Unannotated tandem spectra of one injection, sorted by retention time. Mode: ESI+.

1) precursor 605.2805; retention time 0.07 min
- 111.045 (8)
- 131.848 (4)
- 155.072 (100)
- 156.076 (7)
- 173.081 (44)
- 181.955 (6)
- 217.110 (50)
- 446.949 (6)
- 546.691 (5)

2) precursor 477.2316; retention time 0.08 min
- 111.045 (9)
- 155.072 (100)
- 156.075 (7)
- 173.083 (31)
- 217.110 (30)
- 381.767 (5)
- 389.188 (8)

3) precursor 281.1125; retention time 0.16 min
- 89.061 (28)
- 107.072 (31)
- 136.063 (11)
- 193.100 (26)
- 208.886 (28)
- 213.891 (11)
- 219.077 (100)
- 220.083 (23)
- 231.900 (48)
- 236.882 (34)
- 237.087 (41)
- 241.887 (19)
- 253.884 (8)
- 259.895 (40)

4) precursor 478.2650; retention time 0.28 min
- 112.052 (51)
- 130.088 (17)
- 136.064 (15)
- 138.057 (17)
- 147.115 (26)
- 185.069 (26)
- 204.021 (37)
- 222.028 (32)
- 283.036 (47)
- 283.989 (84)
- 301.047 (34)
- 301.995 (100)
- 359.010 (15)
- 381.967 (16)

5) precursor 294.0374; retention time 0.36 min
- 104.107 (4)
- 112.896 (6)
- 161.995 (100)
- 162.999 (8)
- 163.993 (5)
- 166.053 (7)
- 174.896 (34)
- 196.878 (96)
- 294.037 (8)

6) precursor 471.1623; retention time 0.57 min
- 84.046 (1)
- 84.082 (1)
- 86.098 (1)
- 104.054 (1)
- 127.088 (1)
- 129.104 (4)
- 133.033 (3)
- 136.062 (5)
- 150.058 (6)
- 155.083 (1)
- 226.120 (1)
- 279.102 (5)
- 357.155 (1)
- 471.162 (100)

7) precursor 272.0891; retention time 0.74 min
- 114.128 (4)
- 156.175 (100)
- 157.178 (20)
- 272.089 (11)

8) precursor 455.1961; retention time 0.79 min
- 136.062 (10)
- 177.036 (5)
- 180.212 (4)
- 247.059 (100)
- 248.065 (16)
- 286.926 (4)
- 366.100 (5)
- 374.324 (4)

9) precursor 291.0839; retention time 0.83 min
- 84.046 (8)
- 84.082 (6)
- 84.912 (10)
- 102.056 (6)
- 116.072 (14)
- 130.052 (7)
- 131.083 (6)
- 250.884 (14)
- 265.065 (6)
- 267.883 (13)
- 268.890 (89)
- 276.034 (15)
- 285.898 (7)
- 291.084 (100)

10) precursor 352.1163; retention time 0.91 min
- 84.046 (4)
- 86.098 (5)
- 88.077 (10)
- 100.077 (5)
- 101.061 (19)
- 116.072 (5)
- 118.086 (62)
- 120.082 (22)
- 123.056 (4)
- 136.064 (17)
- 148.061 (4)
- 177.104 (5)
- 236.142 (5)
- 352.116 (100)

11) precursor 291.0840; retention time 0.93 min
- 84.046 (16)
- 86.097 (4)
- 116.071 (15)
- 118.070 (7)
- 129.104 (6)
- 130.052 (8)
- 164.076 (8)
- 250.885 (11)
- 267.888 (12)
- 268.865 (4)
- 268.891 (86)
- 285.899 (9)
- 286.906 (7)
- 291.084 (100)

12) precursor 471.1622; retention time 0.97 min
- 75.957 (1)
- 84.046 (1)
- 86.098 (4)
- 126.056 (2)
- 129.103 (1)
- 133.061 (1)
- 136.063 (1)
- 138.990 (1)
- 155.930 (1)
- 178.074 (1)
- 212.912 (1)
- 214.920 (1)
- 366.717 (1)
- 471.162 (100)

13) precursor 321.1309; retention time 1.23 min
- 84.046 (10)
- 86.098 (28)
- 111.046 (29)
- 114.129 (60)
- 126.056 (13)
- 129.104 (16)
- 136.063 (19)
- 155.072 (76)
- 159.030 (34)
- 159.094 (30)
- 173.081 (71)
- 217.107 (100)
- 261.137 (30)
- 303.101 (13)

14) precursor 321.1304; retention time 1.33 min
- 84.046 (3)
- 84.082 (1)
- 86.098 (1)
- 104.054 (1)
- 111.046 (4)
- 114.129 (8)
- 136.063 (1)
- 155.070 (9)
- 159.030 (4)
- 173.081 (7)
- 217.110 (11)
- 261.137 (4)
- 303.147 (1)
- 321.130 (100)

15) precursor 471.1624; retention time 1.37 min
- 98.061 (2)
- 116.072 (2)
- 124.078 (2)
- 127.088 (13)
- 129.103 (5)
- 136.063 (8)
- 155.083 (8)
- 178.075 (10)
- 213.126 (3)
- 243.279 (2)
- 247.052 (2)
- 251.955 (2)
- 416.125 (2)
- 471.162 (100)

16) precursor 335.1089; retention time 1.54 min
- 84.046 (100)
- 84.082 (21)
- 86.098 (61)
- 97.030 (62)
- 102.056 (19)
- 120.082 (42)
- 123.056 (23)
- 126.056 (24)
- 127.088 (17)
- 136.063 (60)
- 144.082 (17)
- 159.094 (61)
- 207.081 (17)
- 317.118 (22)

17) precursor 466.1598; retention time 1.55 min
- 84.046 (6)
- 86.097 (4)
- 127.087 (14)
- 136.064 (6)
- 169.097 (33)
- 183.115 (4)
- 201.072 (5)
- 240.174 (6)
- 257.201 (8)
- 322.153 (2)
- 355.136 (7)
- 368.232 (2)
- 448.157 (5)
- 466.161 (100)

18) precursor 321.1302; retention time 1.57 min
- 84.046 (35)
- 84.082 (15)
- 116.072 (16)
- 127.088 (14)
- 129.103 (16)
- 130.051 (15)
- 136.044 (13)
- 155.072 (43)
- 173.083 (39)
- 207.057 (33)
- 217.110 (100)
- 233.070 (55)
- 277.100 (36)
- 303.144 (17)

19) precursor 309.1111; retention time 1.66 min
- 84.045 (10)
- 84.082 (6)
- 86.098 (15)
- 116.071 (10)
- 127.088 (4)
- 129.104 (6)
- 130.051 (6)
- 136.063 (5)
- 155.083 (4)
- 167.068 (100)
- 197.130 (4)
- 213.124 (19)
- 309.116 (15)

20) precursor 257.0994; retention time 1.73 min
- 84.045 (28)
- 84.082 (34)
- 84.961 (64)
- 86.098 (79)
- 102.093 (33)
- 110.073 (49)
- 114.093 (33)
- 120.083 (60)
- 124.041 (54)
- 136.077 (29)
- 140.069 (100)
- 157.081 (31)
- 171.058 (98)
- 234.956 (84)

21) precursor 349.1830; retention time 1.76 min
- 84.046 (2)
- 86.098 (3)
- 102.056 (1)
- 116.072 (1)
- 129.104 (1)
- 130.051 (2)
- 136.062 (10)
- 137.066 (2)
- 148.063 (1)
- 173.131 (2)
- 295.099 (1)
- 349.183 (100)

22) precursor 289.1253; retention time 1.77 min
- 86.098 (1)
- 114.091 (3)
- 129.104 (1)
- 143.119 (1)
- 149.060 (1)
- 158.117 (6)
- 159.123 (1)
- 187.061 (1)
- 201.073 (1)
- 231.085 (2)
- 231.120 (1)
- 245.099 (2)
- 289.125 (100)

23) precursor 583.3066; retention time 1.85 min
- 84.046 (26)
- 86.098 (13)
- 101.072 (52)
- 132.102 (21)
- 199.108 (55)
- 209.093 (14)
- 227.102 (78)
- 228.106 (10)
- 229.154 (39)
- 244.133 (10)
- 339.202 (24)
- 355.161 (100)
- 356.164 (20)
- 583.309 (28)

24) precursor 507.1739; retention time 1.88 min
- 163.028 (21)
- 181.038 (5)
- 273.064 (100)
- 274.067 (13)
- 291.075 (36)
- 292.078 (5)

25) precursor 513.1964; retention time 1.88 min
- 151.034 (19)
- 173.018 (6)
- 173.081 (4)
- 257.050 (20)
- 257.099 (12)
- 259.075 (12)
- 279.081 (100)
- 280.084 (13)
- 385.097 (5)

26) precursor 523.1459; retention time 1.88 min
- 179.000 (28)
- 271.026 (15)
- 288.028 (22)
- 289.036 (100)
- 290.039 (17)
- 291.038 (5)
- 306.039 (4)

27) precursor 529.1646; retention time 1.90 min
- 136.064 (9)
- 213.123 (12)
- 295.055 (100)
- 296.059 (12)
- 297.060 (6)
- 313.057 (12)

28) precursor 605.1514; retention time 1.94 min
- 163.028 (9)
- 273.064 (100)
- 274.068 (13)
- 291.075 (40)
- 292.078 (5)
- 371.040 (10)
- 507.175 (10)

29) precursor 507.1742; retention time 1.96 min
- 163.028 (21)
- 181.038 (5)
- 273.064 (100)
- 274.067 (13)
- 291.075 (36)
- 292.078 (4)

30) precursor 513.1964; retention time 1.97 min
- 151.034 (18)
- 173.018 (6)
- 257.050 (15)
- 257.099 (12)
- 259.075 (9)
- 279.081 (100)
- 280.084 (13)

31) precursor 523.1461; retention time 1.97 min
- 179.000 (21)
- 271.026 (12)
- 288.029 (23)
- 289.006 (5)
- 289.036 (100)
- 290.039 (15)
- 291.038 (5)
- 306.039 (6)

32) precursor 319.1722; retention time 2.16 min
- 86.097 (1)
- 114.055 (1)
- 116.071 (1)
- 129.052 (1)
- 188.079 (1)
- 191.085 (2)
- 214.062 (1)
- 217.104 (1)
- 232.069 (1)
- 303.100 (2)
- 303.142 (1)
- 319.172 (100)

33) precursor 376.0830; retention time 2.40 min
- 179.000 (87)
- 192.008 (15)
- 236.034 (17)
- 236.080 (64)
- 244.039 (25)
- 266.044 (100)
- 267.050 (35)
- 271.026 (52)
- 288.029 (55)
- 289.036 (74)
- 306.039 (29)
- 332.055 (15)
- 333.062 (19)
- 376.081 (95)

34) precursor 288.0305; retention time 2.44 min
- 124.046 (4)
- 126.044 (8)
- 159.067 (9)
- 163.028 (10)
- 173.997 (6)
- 181.062 (100)
- 288.029 (14)

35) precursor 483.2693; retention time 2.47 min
- 83.086 (21)
- 149.071 (13)
- 167.081 (100)
- 168.085 (10)
- 249.159 (12)

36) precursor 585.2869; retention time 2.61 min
- 84.046 (1)
- 86.098 (2)
- 116.071 (1)
- 164.058 (1)
- 228.138 (1)
- 229.157 (1)
- 275.065 (2)
- 293.076 (3)
- 369.055 (1)
- 387.066 (2)
- 451.253 (5)
- 486.251 (1)
- 585.288 (100)

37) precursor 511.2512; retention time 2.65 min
- 511.251 (100)

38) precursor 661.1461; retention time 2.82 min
- 173.094 (15)
- 175.979 (11)
- 179.000 (10)
- 205.987 (26)
- 206.994 (11)
- 221.001 (35)
- 239.011 (14)
- 335.032 (31)
- 337.047 (7)
- 353.043 (95)
- 354.045 (18)
- 381.037 (100)
- 382.051 (41)
- 400.074 (12)

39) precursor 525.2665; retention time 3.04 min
- 89.061 (1)
- 116.072 (1)
- 120.081 (1)
- 155.072 (2)
- 173.081 (1)
- 525.267 (100)

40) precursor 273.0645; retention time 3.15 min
- 100.991 (8)
- 111.046 (6)
- 119.002 (23)
- 129.055 (6)
- 137.014 (11)
- 145.019 (7)
- 155.072 (4)
- 163.028 (100)
- 164.034 (6)
- 181.038 (33)
- 255.058 (7)
- 273.064 (93)

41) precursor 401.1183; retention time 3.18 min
- 103.076 (5)
- 145.017 (6)
- 163.028 (35)
- 181.038 (8)
- 273.064 (100)
- 274.067 (14)
- 291.075 (38)
- 292.078 (5)
- 401.117 (84)

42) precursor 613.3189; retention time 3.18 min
- 613.319 (100)

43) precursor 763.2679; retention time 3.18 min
- 163.028 (10)
- 273.064 (71)
- 274.067 (8)
- 291.075 (27)
- 401.112 (100)
- 402.115 (19)

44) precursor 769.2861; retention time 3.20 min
- 253.055 (11)
- 259.075 (12)
- 279.081 (24)
- 297.044 (9)
- 385.146 (24)
- 386.150 (6)
- 387.129 (5)
- 407.077 (4)
- 407.128 (100)
- 408.131 (19)

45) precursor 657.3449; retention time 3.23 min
- 657.240 (3)
- 657.345 (100)

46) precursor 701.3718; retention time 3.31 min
- 701.254 (3)
- 701.371 (100)

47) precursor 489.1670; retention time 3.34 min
- 145.017 (5)
- 163.028 (20)
- 181.038 (4)
- 207.053 (3)
- 251.080 (68)
- 252.083 (7)
- 255.053 (6)
- 273.064 (27)
- 274.067 (3)
- 291.075 (7)
- 361.117 (24)
- 362.120 (4)
- 489.167 (100)

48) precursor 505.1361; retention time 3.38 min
- 179.000 (62)
- 245.010 (11)
- 245.047 (21)
- 267.052 (37)
- 271.026 (65)
- 272.029 (10)
- 288.028 (28)
- 289.036 (78)
- 290.039 (14)
- 315.052 (19)
- 355.083 (10)
- 377.089 (100)
- 378.092 (23)
- 505.136 (91)

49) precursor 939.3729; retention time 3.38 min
- 163.027 (6)
- 251.080 (53)
- 252.083 (5)
- 273.064 (21)
- 291.074 (5)
- 361.116 (25)
- 362.120 (4)
- 489.164 (100)
- 490.167 (24)

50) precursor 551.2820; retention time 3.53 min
- 509.248 (1)
- 551.282 (100)

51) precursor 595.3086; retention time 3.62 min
- 103.077 (1)
- 595.308 (100)

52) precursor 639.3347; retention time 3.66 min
- 639.335 (100)

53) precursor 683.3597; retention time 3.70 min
- 682.359 (1)
- 683.361 (100)

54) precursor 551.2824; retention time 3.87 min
- 551.282 (100)

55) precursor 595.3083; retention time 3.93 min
- 595.308 (100)

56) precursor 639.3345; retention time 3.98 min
- 639.232 (3)
- 639.335 (100)

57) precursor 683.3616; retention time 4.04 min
- 683.248 (4)
- 683.360 (100)

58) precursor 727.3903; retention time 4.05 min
- 727.262 (3)
- 727.387 (100)

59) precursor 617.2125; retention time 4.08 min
- 103.076 (8)
- 163.027 (16)
- 181.038 (4)
- 251.080 (76)
- 252.083 (6)
- 255.053 (6)
- 273.064 (44)
- 274.067 (5)
- 291.074 (12)
- 361.116 (26)
- 362.119 (5)
- 489.163 (46)
- 490.167 (11)
- 617.211 (100)

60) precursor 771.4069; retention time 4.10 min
- 155.070 (1)
- 219.174 (1)
- 771.412 (100)

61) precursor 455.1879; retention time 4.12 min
- 455.188 (100)

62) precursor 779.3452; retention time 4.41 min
- 87.045 (1)
- 89.060 (2)
- 103.077 (1)
- 133.087 (1)
- 149.073 (1)
- 155.070 (2)
- 173.081 (2)
- 217.107 (1)
- 219.080 (2)
- 261.136 (1)
- 779.345 (100)

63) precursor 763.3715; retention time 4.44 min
- 87.045 (1)
- 89.060 (1)
- 103.077 (1)
- 111.045 (1)
- 133.087 (1)
- 149.071 (1)
- 155.070 (2)
- 173.081 (1)
- 201.115 (1)
- 217.110 (1)
- 219.079 (1)
- 763.371 (100)

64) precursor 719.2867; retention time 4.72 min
- 87.045 (1)
- 89.060 (1)
- 103.076 (1)
- 133.087 (1)
- 147.103 (1)
- 155.072 (1)
- 173.083 (1)
- 217.111 (1)
- 219.080 (1)
- 225.047 (1)
- 251.080 (1)
- 273.064 (1)
- 361.123 (1)
- 719.284 (100)

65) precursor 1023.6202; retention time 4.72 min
- 240.232 (100)
- 241.235 (16)
- 343.295 (12)

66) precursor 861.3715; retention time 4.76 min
- 111.044 (9)
- 149.073 (15)
- 155.070 (41)
- 173.081 (15)
- 193.097 (12)
- 217.107 (18)
- 219.080 (17)
- 259.107 (11)
- 365.170 (10)
- 433.206 (6)
- 473.198 (6)
- 601.249 (6)
- 689.298 (6)
- 861.371 (100)

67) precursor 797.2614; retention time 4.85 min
- 155.070 (7)
- 163.027 (8)
- 251.080 (79)
- 252.083 (7)
- 273.064 (19)
- 291.075 (4)
- 317.090 (6)
- 361.116 (100)
- 362.120 (16)
- 471.154 (25)
- 472.157 (6)
- 577.215 (4)

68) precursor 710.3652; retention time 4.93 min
- 83.050 (5)
- 111.044 (14)
- 129.055 (4)
- 155.070 (100)
- 156.073 (11)
- 173.081 (27)
- 217.107 (30)
- 261.133 (6)
- 389.180 (4)
- 433.206 (4)
- 649.306 (16)
- 650.309 (9)
- 693.332 (16)
- 694.335 (7)

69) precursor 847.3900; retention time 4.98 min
- 155.072 (1)
- 847.392 (100)

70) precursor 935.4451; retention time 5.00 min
- 155.072 (1)
- 935.444 (100)

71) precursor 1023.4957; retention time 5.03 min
- 155.072 (3)
- 156.075 (1)
- 173.083 (1)
- 1023.497 (100)

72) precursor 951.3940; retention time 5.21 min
- 155.070 (2)
- 173.083 (1)
- 217.110 (1)
- 777.351 (1)
- 907.407 (2)
- 908.406 (1)
- 951.393 (100)

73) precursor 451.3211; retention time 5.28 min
- 155.070 (19)
- 156.073 (6)
- 173.081 (5)
- 268.263 (100)
- 269.266 (22)
- 312.289 (5)
- 433.206 (6)
- 434.210 (12)
- 451.319 (6)

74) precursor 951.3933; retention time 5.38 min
- 155.072 (1)
- 759.341 (1)
- 777.358 (1)
- 907.403 (2)
- 908.401 (1)
- 951.393 (100)

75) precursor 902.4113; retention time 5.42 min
- 111.044 (14)
- 155.070 (100)
- 156.074 (8)
- 173.081 (36)
- 217.107 (40)
- 219.076 (46)
- 261.133 (13)
- 281.113 (8)
- 325.139 (8)
- 389.180 (14)
- 433.206 (16)
- 435.174 (8)
- 605.280 (8)
- 885.384 (11)

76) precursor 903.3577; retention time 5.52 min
- 155.070 (3)
- 173.083 (1)
- 217.108 (1)
- 251.084 (1)
- 273.069 (1)
- 903.361 (100)

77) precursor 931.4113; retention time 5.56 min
- 83.051 (1)
- 111.044 (2)
- 129.056 (1)
- 155.070 (10)
- 156.076 (2)
- 173.081 (3)
- 217.107 (3)
- 218.114 (1)
- 219.077 (2)
- 261.137 (1)
- 433.215 (1)
- 434.218 (1)
- 452.188 (1)
- 931.413 (100)

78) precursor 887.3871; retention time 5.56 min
- 155.072 (1)
- 887.387 (100)

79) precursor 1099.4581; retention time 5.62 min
- 111.044 (3)
- 155.070 (20)
- 173.083 (6)
- 217.107 (8)
- 219.076 (7)
- 261.138 (2)
- 311.258 (7)
- 389.187 (2)
- 433.215 (3)
- 649.310 (1)
- 691.309 (1)
- 777.368 (2)
- 951.415 (2)
- 1099.457 (100)

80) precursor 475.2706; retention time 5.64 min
- 108.068 (5)
- 123.082 (31)
- 123.093 (100)
- 124.097 (8)
- 149.071 (14)
- 155.070 (14)
- 173.081 (5)
- 271.144 (7)
- 297.129 (8)
- 435.182 (13)
- 475.268 (5)

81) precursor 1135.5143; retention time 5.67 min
- 155.072 (2)
- 399.169 (1)
- 469.212 (1)
- 473.200 (1)
- 543.252 (1)
- 615.262 (1)
- 685.318 (1)
- 689.295 (1)
- 759.343 (1)
- 831.372 (1)
- 901.406 (1)
- 905.415 (1)
- 1135.513 (100)

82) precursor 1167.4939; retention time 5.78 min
- 155.070 (2)
- 173.082 (1)
- 473.205 (1)
- 689.303 (1)
- 975.459 (1)
- 1123.491 (2)
- 1124.529 (1)
- 1167.492 (100)

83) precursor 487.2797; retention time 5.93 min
- 103.076 (4)
- 123.081 (100)
- 124.084 (9)
- 155.070 (20)
- 173.081 (4)
- 175.050 (12)
- 193.061 (52)
- 194.064 (5)
- 208.101 (5)
- 297.123 (9)
- 315.133 (32)
- 316.135 (8)
- 411.227 (33)
- 412.230 (11)

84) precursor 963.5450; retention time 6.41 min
- 155.070 (13)
- 349.188 (14)
- 393.178 (53)
- 394.181 (13)
- 493.267 (100)
- 494.270 (31)

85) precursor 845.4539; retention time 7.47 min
- 87.046 (1)
- 89.061 (3)
- 91.059 (1)
- 95.017 (1)
- 103.077 (12)
- 104.080 (1)
- 133.088 (2)
- 147.049 (1)
- 147.104 (3)
- 155.073 (2)
- 217.111 (1)
- 281.253 (5)
- 282.256 (2)
- 845.453 (100)

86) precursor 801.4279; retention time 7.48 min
- 95.016 (1)
- 103.076 (9)
- 104.079 (1)
- 133.086 (1)
- 147.047 (1)
- 147.102 (2)
- 155.070 (1)
- 281.247 (3)
- 282.250 (1)
- 413.265 (2)
- 801.427 (100)

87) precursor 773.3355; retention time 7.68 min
- 89.061 (4)
- 91.058 (2)
- 95.016 (2)
- 103.076 (23)
- 104.080 (2)
- 133.088 (2)
- 147.049 (2)
- 147.101 (5)
- 155.072 (1)
- 301.064 (2)
- 302.060 (2)
- 303.062 (3)
- 344.976 (2)
- 773.339 (100)

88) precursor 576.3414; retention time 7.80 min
- 89.060 (4)
- 103.076 (100)
- 104.079 (6)
- 147.047 (4)
- 147.101 (26)
- 181.071 (7)
- 207.086 (15)
- 239.095 (19)
- 240.095 (4)
- 251.113 (11)
- 576.341 (5)

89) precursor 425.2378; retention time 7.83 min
- 103.076 (100)
- 104.079 (5)
- 147.101 (13)
- 163.060 (7)
- 167.055 (6)
- 181.071 (22)
- 207.086 (13)

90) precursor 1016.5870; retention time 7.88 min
- 103.076 (100)
- 104.079 (4)
- 147.047 (6)
- 147.101 (28)
- 181.071 (6)
- 207.086 (11)
- 225.043 (8)
- 251.113 (7)

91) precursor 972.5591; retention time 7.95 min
- 103.076 (100)
- 104.079 (5)
- 147.047 (5)
- 147.101 (27)
- 181.071 (8)
- 207.087 (10)
- 225.043 (8)
- 251.113 (7)

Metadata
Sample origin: Homo sapiens
Acquired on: Q Exactive
Preparation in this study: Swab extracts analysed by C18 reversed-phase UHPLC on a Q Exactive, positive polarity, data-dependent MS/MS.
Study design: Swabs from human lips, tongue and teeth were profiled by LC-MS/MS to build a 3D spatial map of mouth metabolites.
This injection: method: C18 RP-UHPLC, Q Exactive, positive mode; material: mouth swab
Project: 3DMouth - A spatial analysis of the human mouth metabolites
